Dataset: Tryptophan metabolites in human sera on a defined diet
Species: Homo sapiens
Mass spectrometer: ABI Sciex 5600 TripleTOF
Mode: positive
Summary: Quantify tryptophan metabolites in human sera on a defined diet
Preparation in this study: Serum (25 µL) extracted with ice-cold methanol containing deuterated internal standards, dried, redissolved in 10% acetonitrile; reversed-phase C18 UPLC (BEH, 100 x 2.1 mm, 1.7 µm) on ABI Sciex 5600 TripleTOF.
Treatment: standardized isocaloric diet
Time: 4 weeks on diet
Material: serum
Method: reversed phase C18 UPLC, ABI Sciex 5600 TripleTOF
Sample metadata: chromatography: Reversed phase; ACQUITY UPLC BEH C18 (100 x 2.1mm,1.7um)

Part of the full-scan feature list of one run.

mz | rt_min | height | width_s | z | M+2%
339.331 | 17.90 | 3.4e2 | 18 | - | -
91.061 | 17.90 | 1.5e2 | 30 | - | -
271.149 | 17.90 | 1.3e2 | 23 | - | -
453.415 | 17.90 | 1.3e2 | 16 | - | -
287.960 | 17.90 | 1.1e2 | 14 | - | -
368.354 | 17.90 | 6.9e1 | 21 | - | -
151.162 | 17.94 | 5.5e2 | 21 | - | -
239.117 | 17.94 | 5.0e2 | 12 | - | -
207.194 | 17.94 | 1.4e2 | 14 | - | -
383.346 | 17.98 | 2.4e2 | 30 | - | -
191.201 | 17.98 | 2.0e2 | 16 | - | -
393.261 | 17.98 | 1.9e2 | 30 | - | -
153.107 | 17.98 | 1.9e2 | 14 | - | -
341.199 | 17.98 | 8.0e1 | 25 | - | -
207.161 | 18.02 | 5.2e2 | 11 | - | -
167.124 | 18.02 | 5.1e2 | 11 | - | -
193.143 | 18.02 | 4.1e2 | 11 | - | -
222.182 | 18.02 | 4.1e2 | 7 | - | -
223.194 | 18.02 | 3.9e2 | 16 | - | -
135.130 | 18.02 | 3.9e2 | 21 | - | -
177.183 | 18.02 | 3.6e2 | 14 | - | -
137.146 | 18.02 | 3.5e2 | 11 | - | -
325.314 | 18.02 | 3.4e2 | 14 | - | -
300.181 | 18.02 | 3.4e2 | 34 | - | -
109.110 | 18.02 | 3.3e2 | 16 | - | -
140.002 | 18.02 | 3.3e2 | 21 | - | -
209.177 | 18.02 | 3.3e2 | 9 | - | -
496.487 | 18.02 | 3.2e2 | 11 | - | -
249.214 | 18.02 | 3.1e2 | 11 | - | -
195.158 | 18.02 | 3.0e2 | 9 | - | -
217.184 | 18.02 | 3.0e2 | 21 | - | -
338.170 | 18.02 | 2.9e2 | 9 | - | -
179.126 | 18.02 | 2.8e2 | 11 | - | -
307.197 | 18.02 | 2.8e2 | 16 | - | -
371.149 | 18.02 | 2.8e2 | 21 | - | -
433.388 | 18.02 | 2.7e2 | 9 | - | -
181.144 | 18.02 | 2.5e2 | 11 | - | -
487.426 | 18.02 | 2.4e2 | 30 | - | -
188.074 | 18.02 | 2.4e2 | 16 | - | -
100.965 | 18.02 | 2.3e2 | 32 | - | -
178.179 | 18.02 | 2.2e2 | 23 | - | -
209.137 | 18.02 | 2.1e2 | 9 | - | -
96.969 | 18.02 | 1.6e2 | 41 | - | -
223.124 | 18.02 | 1.4e2 | 23 | - | -
309.242 | 18.02 | 1.3e2 | 18 | - | -
101.973 | 18.02 | 1.2e2 | 30 | - | -
352.353 | 18.02 | 1.1e2 | 16 | - | -
81.076 | 18.02 | 9.2e1 | 25 | - | -
326.418 | 18.02 | 7.9e1 | 16 | - | -
67.034 | 18.06 | 9.6e2 | 39 | - | -
457.408 | 18.06 | 5.8e2 | 11 | - | -
52.021 | 18.06 | 5.7e2 | 41 | - | -
55.045 | 18.06 | 4.7e2 | 41 | - | -
371.362 | 18.06 | 2.6e2 | 11 | - | -
341.134 | 18.06 | 2.0e2 | 14 | - | -
283.208 | 18.06 | 2.0e2 | 16 | - | -
475.403 | 18.09 | 4.3e2 | 34 | - | -
445.387 | 18.09 | 4.1e2 | 7 | - | -
435.404 | 18.09 | 3.8e2 | 14 | - | -
491.429 | 18.09 | 3.5e2 | 7 | - | -
413.377 | 18.09 | 2.7e2 | 25 | - | -
315.213 | 18.09 | 2.2e2 | 14 | - | -
369.344 | 18.09 | 2.1e2 | 16 | - | -
257.206 | 18.09 | 1.8e2 | 21 | - | -
313.312 | 18.09 | 1.7e2 | 16 | - | -
351.346 | 18.09 | 1.4e2 | 34 | - | -
306.197 | 18.09 | 1.3e2 | 16 | - | -
417.386 | 18.09 | 1.3e2 | 34 | - | -
267.156 | 18.09 | 1.2e2 | 28 | - | -
293.246 | 18.09 | 9.6e1 | 21 | - | -
394.343 | 18.13 | 1.0e3 | 9 | - | -
214.204 | 18.13 | 7.2e2 | 9 | - | -
230.201 | 18.13 | 4.3e2 | 9 | - | -
311.217 | 18.13 | 1.3e2 | 28 | - | -
351.293 | 18.13 | 1.2e2 | 16 | - | -
417.351 | 18.13 | 1.2e2 | 28 | - | -
416.327 | 18.13 | 8.1e1 | 14 | - | -
240.224 | 18.13 | 7.7e1 | 14 | - | -
339.387 | 18.13 | 7.1e1 | 14 | - | -
85.947 | 18.13 | 7.0e1 | 21 | - | -
178.148 | 18.17 | 6.5e2 | 9 | - | -
179.160 | 18.17 | 2.4e2 | 12 | - | -
213.171 | 18.17 | 2.2e2 | 9 | - | -
226.977 | 18.17 | 1.0e2 | 14 | - | -
223.159 | 18.17 | 9.9e1 | 18 | - | -
394.379 | 18.21 | 4.9e2 | 16 | - | -
327.236 | 18.21 | 1.9e2 | 16 | - | -
158.978 | 18.21 | 1.8e2 | 44 | - | -
437.396 | 18.21 | 1.6e2 | 12 | - | -
144.011 | 18.21 | 1.1e2 | 9 | - | -
257.167 | 18.21 | 1.0e2 | 28 | - | -
138.993 | 18.21 | 8.4e1 | 14 | - | -
473.421 | 18.25 | 1.9e2 | 12 | - | -
457.410 | 18.29 | 2.4e2 | 23 | - | -
257.279 | 18.36 | 1.3e2 | 11 | - | -
293.171 | 18.40 | 1.6e2 | 62 | - | -
295.153 | 18.40 | 1.2e2 | 14 | - | -
242.312 | 18.40 | 1.1e2 | 28 | - | -
303.180 | 18.40 | 1.0e2 | 28 | - | -
334.203 | 18.44 | 6.0e2 | 14 | - | -
239.226 | 18.44 | 5.9e2 | 7 | - | -
179.198 | 18.44 | 5.5e2 | 12 | - | -
489.422 | 18.44 | 4.2e2 | 16 | 1 | -
155.123 | 18.44 | 3.9e2 | 14 | - | -
341.203 | 18.44 | 3.8e2 | 16 | - | -
279.267 | 18.44 | 3.2e2 | 18 | - | -
349.227 | 18.44 | 3.2e2 | 21 | - | -
341.343 | 18.44 | 3.1e2 | 14 | - | -
255.227 | 18.44 | 3.1e2 | 14 | - | -
137.146 | 18.44 | 2.5e2 | 14 | - | -
336.172 | 18.44 | 2.4e2 | 18 | - | -
151.163 | 18.44 | 2.4e2 | 9 | - | -
251.210 | 18.44 | 2.4e2 | 14 | - | -
137.110 | 18.44 | 2.3e2 | 11 | - | -
315.216 | 18.44 | 2.2e2 | 16 | - | -
407.364 | 18.44 | 1.8e2 | 25 | - | -
177.183 | 18.44 | 1.8e2 | 18 | - | -
341.137 | 18.44 | 1.8e2 | 18 | - | -
267.153 | 18.44 | 1.8e2 | 39 | - | -
405.329 | 18.44 | 1.7e2 | 21 | - | -
394.347 | 18.44 | 1.7e2 | 16 | - | -
427.299 | 18.44 | 1.7e2 | 51 | - | -
321.278 | 18.44 | 1.5e2 | 14 | - | -
429.368 | 18.44 | 1.5e2 | 18 | - | -
365.320 | 18.44 | 1.5e2 | 16 | - | -
373.322 | 18.44 | 1.5e2 | 57 | - | -
229.169 | 18.44 | 1.1e2 | 39 | - | -
253.172 | 18.44 | 9.8e1 | 34 | - | -
277.250 | 18.44 | 8.9e1 | 39 | - | -
181.104 | 18.44 | 8.4e1 | 14 | - | -
52.009 | 18.44 | 7.9e1 | 41 | - | -
111.127 | 18.48 | 1.2e3 | 14 | - | -
139.162 | 18.48 | 1.1e3 | 14 | - | -
97.109 | 18.48 | 9.7e2 | 12 | - | -
165.145 | 18.48 | 9.7e2 | 9 | - | -
221.252 | 18.48 | 9.5e2 | 12 | - | -
169.140 | 18.48 | 9.0e2 | 11 | - | -
153.180 | 18.48 | 8.4e2 | 12 | - | -
167.161 | 18.48 | 7.6e2 | 9 | - | -
157.139 | 18.48 | 7.6e2 | 14 | - | -
175.167 | 18.48 | 7.6e2 | 9 | - | -
189.184 | 18.48 | 6.8e2 | 14 | - | -
181.178 | 18.48 | 6.6e2 | 12 | - | -
161.149 | 18.48 | 6.2e2 | 14 | - | -
163.165 | 18.48 | 6.0e2 | 11 | - | -
149.148 | 18.48 | 5.8e2 | 11 | - | -
151.127 | 18.48 | 5.6e2 | 9 | - | -
153.143 | 18.48 | 5.2e2 | 12 | - | -
143.121 | 18.48 | 5.0e2 | 9 | - | -
147.132 | 18.48 | 4.6e2 | 11 | - | -
95.093 | 18.48 | 4.5e2 | 11 | - | -
109.111 | 18.48 | 4.4e2 | 9 | - | -
165.181 | 18.48 | 4.4e2 | 9 | - | -
135.130 | 18.48 | 4.3e2 | 14 | - | -
247.266 | 18.48 | 4.0e2 | 12 | - | -
139.125 | 18.48 | 3.9e2 | 14 | - | -
91.062 | 18.48 | 3.8e2 | 14 | - | -
133.114 | 18.48 | 3.7e2 | 9 | - | -
167.197 | 18.48 | 3.6e2 | 9 | - | -
83.092 | 18.48 | 3.6e2 | 9 | - | -
221.178 | 18.48 | 3.4e2 | 14 | - | -
197.211 | 18.48 | 3.3e2 | 9 | - | -
121.113 | 18.48 | 3.2e2 | 11 | - | -
125.107 | 18.48 | 3.2e2 | 16 | - | -
119.096 | 18.48 | 3.0e2 | 9 | - | -
140.082 | 18.48 | 3.0e2 | 21 | - | -
203.202 | 18.48 | 3.0e2 | 18 | - | -
129.104 | 18.48 | 2.8e2 | 9 | - | -
193.106 | 18.48 | 2.7e2 | 11 | - | -
81.076 | 18.48 | 2.5e2 | 14 | - | -
461.386 | 18.48 | 2.4e2 | 16 | 1 | -
105.079 | 18.48 | 1.9e2 | 11 | - | -
251.156 | 18.48 | 1.9e2 | 60 | - | -
306.197 | 18.48 | 1.8e2 | 16 | - | -
118.097 | 18.48 | 1.8e2 | 14 | - | -
279.123 | 18.48 | 1.6e2 | 23 | - | -
107.094 | 18.48 | 1.6e2 | 18 | - | -
115.087 | 18.48 | 1.4e2 | 21 | - | -
115.104 | 18.48 | 1.3e2 | 18 | - | -
217.219 | 18.48 | 1.2e2 | 12 | - | -
258.129 | 18.48 | 1.2e2 | 78 | - | -
221.215 | 18.52 | 4.9e2 | 14 | - | -
352.214 | 18.52 | 4.9e2 | 11 | - | -
123.128 | 18.52 | 3.5e2 | 14 | - | -
442.359 | 18.52 | 2.9e2 | 16 | - | -
113.143 | 18.52 | 2.8e2 | 14 | - | -
367.346 | 18.52 | 2.5e2 | 16 | - | -
383.345 | 18.52 | 2.4e2 | 16 | - | -
383.218 | 18.52 | 2.3e2 | 18 | - | -
445.387 | 18.52 | 1.9e2 | 44 | - | -
323.185 | 18.52 | 1.9e2 | 14 | - | -
97.073 | 18.52 | 1.8e2 | 9 | - | -
447.404 | 18.52 | 1.8e2 | 30 | - | -
365.183 | 18.52 | 1.8e2 | 23 | - | -
111.091 | 18.52 | 1.7e2 | 14 | - | -
455.373 | 18.52 | 1.6e2 | 28 | - | -
167.052 | 18.52 | 1.3e2 | 18 | - | -
309.244 | 18.52 | 1.3e2 | 18 | - | -
301.113 | 18.52 | 1.3e2 | 64 | - | -
371.212 | 18.52 | 1.2e2 | 32 | - | -
273.142 | 18.52 | 1.1e2 | 18 | - | -
265.137 | 18.52 | 1.1e2 | 16 | - | -
367.218 | 18.52 | 1.1e2 | 32 | - | -
327.216 | 18.52 | 1.0e2 | 41 | - | -
309.205 | 18.52 | 9.3e1 | 46 | - | -
291.193 | 18.52 | 9.1e1 | 18 | - | -
127.160 | 18.52 | 8.5e1 | 12 | - | -
109.075 | 18.52 | 6.8e1 | 25 | - | -
494.424 | 18.55 | 3.6e2 | 14 | - | -
387.231 | 18.55 | 2.1e2 | 16 | - | -
313.312 | 18.55 | 1.4e2 | 39 | - | -
355.222 | 18.55 | 1.1e2 | 23 | - | -
181.140 | 18.55 | 8.1e1 | 44 | - | -
209.177 | 18.55 | 7.3e1 | 16 | - | -
375.274 | 18.59 | 4.7e2 | 11 | - | -
301.180 | 18.59 | 2.7e2 | 48 | - | -
353.287 | 18.59 | 1.9e2 | 14 | - | -
395.382 | 18.59 | 1.7e2 | 64 | - | -
156.135 | 18.59 | 9.8e1 | 34 | - | -
469.391 | 18.67 | 1.3e2 | 23 | - | -
359.339 | 18.71 | 2.1e2 | 21 | - | -
467.434 | 18.71 | 2.0e2 | 30 | - | -
488.428 | 18.71 | 1.7e2 | 21 | - | -
473.411 | 18.71 | 1.5e2 | 18 | - | -
150.042 | 18.71 | 1.4e2 | 28 | - | -
297.203 | 18.71 | 1.2e2 | 34 | - | -
178.177 | 18.71 | 1.2e2 | 39 | - | -
249.140 | 18.71 | 1.1e2 | 30 | - | -
273.292 | 18.71 | 1.1e2 | 9 | - | -
329.199 | 18.71 | 9.0e1 | 37 | - | -
102.136 | 18.71 | 7.8e1 | 23 | - | -
69.049 | 18.75 | 3.5e2 | 53 | - | -
313.180 | 18.75 | 2.3e2 | 18 | - | -
295.188 | 18.75 | 1.9e2 | 62 | - | -
291.304 | 18.75 | 1.8e2 | 14 | - | -
449.416 | 18.75 | 1.8e2 | 18 | - | -
220.205 | 18.75 | 1.6e2 | 18 | - | -
491.438 | 18.75 | 1.6e2 | 18 | - | -
226.977 | 18.75 | 1.5e2 | 23 | - | -
325.311 | 18.75 | 1.4e2 | 9 | - | -
237.139 | 18.75 | 1.4e2 | 60 | - | -
242.313 | 18.75 | 1.4e2 | 28 | - | -
433.421 | 18.75 | 1.4e2 | 18 | - | -
171.098 | 18.75 | 1.3e2 | 25 | - | -
164.161 | 18.75 | 1.3e2 | 28 | - | -
268.134 | 18.75 | 1.3e2 | 23 | - | -
197.102 | 18.75 | 1.2e2 | 48 | - | -
280.197 | 18.75 | 1.1e2 | 53 | - | -
341.198 | 18.75 | 9.1e1 | 23 | - | -
206.113 | 18.75 | 8.5e1 | 16 | - | -
375.337 | 18.75 | 7.2e1 | 44 | - | -
195.123 | 18.78 | 4.8e2 | 48 | - | -
173.097 | 18.78 | 4.7e2 | 62 | - | -
150.143 | 18.78 | 4.0e2 | 46 | - | -
385.359 | 18.78 | 2.9e2 | 32 | - | -
384.372 | 18.78 | 2.8e2 | 21 | - | -
325.250 | 18.78 | 2.4e2 | 16 | - | -
227.225 | 18.78 | 2.1e2 | 12 | - | -
222.175 | 18.78 | 1.9e2 | 14 | - | -
463.396 | 18.78 | 1.5e2 | 28 | - | -
309.242 | 18.78 | 1.5e2 | 18 | - | -
269.168 | 18.78 | 1.5e2 | 16 | - | -
297.168 | 18.78 | 1.3e2 | 16 | - | -
201.098 | 18.78 | 1.3e2 | 25 | - | -
163.128 | 18.78 | 1.3e2 | 34 | - | -
293.209 | 18.78 | 1.1e2 | 21 | - | -
169.103 | 18.78 | 1.0e2 | 80 | - | -
191.127 | 18.78 | 9.5e1 | 23 | - | -
481.319 | 18.78 | 8.8e1 | 18 | - | -
138.140 | 18.78 | 8.5e1 | 32 | - | -
490.421 | 18.78 | 7.1e1 | 16 | - | -
138.992 | 18.78 | 7.1e1 | 18 | - | -
80.055 | 18.82 | 7.9e2 | 83 | - | -
261.167 | 18.82 | 5.5e2 | 18 | - | -
126.972 | 18.82 | 3.5e2 | 34 | - | -
429.296 | 18.82 | 3.5e2 | 44 | - | -
123.110 | 18.82 | 2.8e2 | 18 | - | -
383.342 | 18.82 | 2.2e2 | 46 | - | -
393.256 | 18.82 | 1.9e2 | 25 | - | -
303.266 | 18.82 | 1.8e2 | 12 | - | -
437.405 | 18.82 | 1.7e2 | 53 | - | -
213.134 | 18.82 | 1.4e2 | 39 | - | -
253.169 | 18.82 | 1.2e2 | 25 | - | -
350.298 | 18.82 | 1.1e2 | 32 | - | -
181.104 | 18.82 | 9.1e1 | 23 | - | -
246.259 | 18.82 | 7.6e1 | 14 | - | -
56.015 | 18.82 | 6.8e1 | 34 | - | -
125.105 | 18.86 | 1.5e2 | 37 | - | -
168.091 | 18.86 | 1.0e2 | 25 | - | -
256.256 | 18.90 | 2.8e2 | 16 | - | -
237.211 | 18.90 | 1.6e2 | 23 | - | -
218.131 | 18.90 | 1.1e2 | 32 | - | -
51.013 | 18.90 | 1.0e2 | 11 | - | -
207.196 | 18.90 | 7.8e1 | 21 | - | -
88.119 | 18.90 | 7.4e1 | 23 | - | -
90.984 | 18.90 | 7.3e1 | 28 | - | -
185.136 | 18.94 | 1.7e2 | 53 | - | -
487.418 | 18.94 | 1.5e2 | 23 | - | -
249.141 | 18.94 | 9.6e1 | 14 | - | -
351.143 | 18.94 | 7.9e1 | 16 | - | -
257.205 | 18.94 | 7.4e1 | 18 | - | -
371.274 | 18.94 | 7.2e1 | 25 | - | -
449.423 | 18.98 | 1.3e2 | 39 | - | -
265.136 | 18.98 | 1.0e2 | 14 | - | -
323.184 | 18.98 | 1.0e2 | 18 | - | -
394.347 | 18.98 | 8.0e1 | 18 | - | -
215.114 | 18.98 | 7.4e1 | 28 | - | -
245.125 | 19.01 | 2.3e2 | 7 | - | -
158.170 | 19.01 | 1.2e2 | 46 | - | -
165.109 | 19.01 | 8.3e1 | 46 | - | -
53.017 | 19.05 | 6.0e2 | 60 | - | -
313.184 | 19.05 | 3.2e2 | 37 | - | -
84.003 | 19.05 | 2.6e2 | 48 | - | -
90.515 | 19.05 | 2.4e2 | 9 | - | -
311.185 | 19.05 | 2.2e2 | 57 | - | -
315.216 | 19.05 | 1.9e2 | 16 | - | -
355.328 | 19.05 | 1.7e2 | 11 | - | -
253.208 | 19.05 | 1.7e2 | 46 | - | -
351.349 | 19.05 | 1.4e2 | 25 | - | -
369.237 | 19.05 | 1.3e2 | 30 | - | -
381.330 | 19.05 | 1.2e2 | 25 | - | -
271.150 | 19.05 | 1.0e2 | 21 | - | -
277.212 | 19.05 | 9.5e1 | 28 | - | -
223.158 | 19.05 | 8.1e1 | 46 | - | -
253.137 | 19.05 | 7.9e1 | 16 | - | -
133.113 | 19.05 | 7.9e1 | 25 | - | -
109.075 | 19.05 | 7.7e1 | 18 | - | -
302.180 | 19.05 | 7.6e1 | 37 | - | -
123.128 | 19.05 | 7.4e1 | 23 | - | -
149.073 | 19.05 | 7.0e1 | 37 | - | -
191.164 | 19.09 | 1.1e3 | 11 | - | -
296.331 | 19.09 | 1.1e3 | 11 | 1 | -
163.166 | 19.09 | 4.4e2 | 11 | - | -
236.194 | 19.09 | 4.0e2 | 55 | - | -
249.199 | 19.09 | 3.5e2 | 14 | - | -
214.205 | 19.09 | 2.1e2 | 9 | - | -
95.093 | 19.09 | 2.1e2 | 14 | - | -
242.203 | 19.09 | 2.1e2 | 11 | - | -
199.116 | 19.09 | 2.0e2 | 78 | - | -
317.145 | 19.09 | 1.5e2 | 28 | - | -
147.130 | 19.09 | 1.5e2 | 14 | - | -
133.588 | 19.09 | 1.4e2 | 12 | - | -
255.228 | 19.09 | 1.4e2 | 21 | - | -
225.177 | 19.09 | 1.3e2 | 16 | - | -
281.172 | 19.09 | 1.3e2 | 67 | - | -
288.956 | 19.09 | 1.2e2 | 25 | - | -
81.076 | 19.09 | 1.2e2 | 21 | - | -
107.095 | 19.09 | 1.1e2 | 16 | - | -
207.160 | 19.09 | 1.1e2 | 57 | - | -
193.145 | 19.09 | 1.0e2 | 11 | - | -
189.148 | 19.09 | 9.8e1 | 18 | - | -
177.073 | 19.09 | 9.0e1 | 57 | - | -
337.146 | 19.09 | 8.6e1 | 11 | - | -
351.221 | 19.09 | 7.7e1 | 9 | - | -
269.280 | 19.09 | 7.5e1 | 12 | - | -
219.129 | 19.09 | 7.1e1 | 14 | - | -
93.077 | 19.09 | 6.9e1 | 28 | - | -
173.151 | 19.13 | 1.1e3 | 11 | 1 | -
193.180 | 19.13 | 9.2e2 | 14 | 1 | -
198.207 | 19.13 | 8.5e2 | 14 | - | -
175.167 | 19.13 | 5.7e2 | 14 | 1 | -
368.363 | 19.13 | 5.1e2 | 16 | - | -
312.187 | 19.13 | 4.9e2 | 9 | - | -
192.170 | 19.13 | 3.6e2 | 11 | - | -
61.011 | 19.13 | 3.3e2 | 16 | - | -
69.999 | 19.13 | 2.9e2 | 23 | - | -
445.432 | 19.13 | 2.2e2 | 12 | - | -
181.178 | 19.13 | 2.1e2 | 16 | - | -
383.346 | 19.13 | 1.6e2 | 9 | - | -
70.996 | 19.13 | 1.3e2 | 53 | - | -
355.156 | 19.13 | 1.3e2 | 44 | - | -
81.527 | 19.13 | 1.2e2 | 14 | - | -
235.158 | 19.13 | 1.1e2 | 71 | - | -
149.148 | 19.13 | 1.0e2 | 18 | - | -
85.001 | 19.13 | 9.9e1 | 32 | - | -
128.119 | 19.13 | 9.1e1 | 9 | - | -
118.581 | 19.13 | 8.6e1 | 12 | - | -
293.244 | 19.13 | 8.1e1 | 34 | - | -
128.032 | 19.13 | 7.4e1 | 30 | - | -
285.241 | 19.13 | 6.8e1 | 23 | - | -
84.966 | 19.17 | 9.7e2 | 23 | - | -
222.207 | 19.17 | 4.0e2 | 18 | - | -
144.011 | 19.17 | 3.6e2 | 21 | - | -
125.998 | 19.17 | 3.0e2 | 23 | - | -
212.665 | 19.17 | 3.0e2 | 12 | - | -
261.162 | 19.17 | 2.5e2 | 21 | - | -
214.942 | 19.17 | 2.1e2 | 23 | - | -
234.118 | 19.17 | 2.0e2 | 60 | - | -
283.206 | 19.17 | 1.9e2 | 16 | - | -
171.116 | 19.17 | 1.8e2 | 18 | - | -
213.170 | 19.17 | 1.4e2 | 25 | - | -
111.091 | 19.17 | 1.1e2 | 25 | - | -
196.125 | 19.17 | 9.7e1 | 16 | - | -
155.122 | 19.17 | 9.6e1 | 41 | - | -
297.208 | 19.17 | 9.0e1 | 14 | - | -
132.581 | 19.17 | 8.7e1 | 14 | - | -
197.141 | 19.17 | 8.6e1 | 30 | - | -
257.168 | 19.17 | 7.5e1 | 18 | - | -
240.122 | 19.17 | 7.2e1 | 32 | - | -
97.999 | 19.21 | 1.3e2 | 30 | - | -
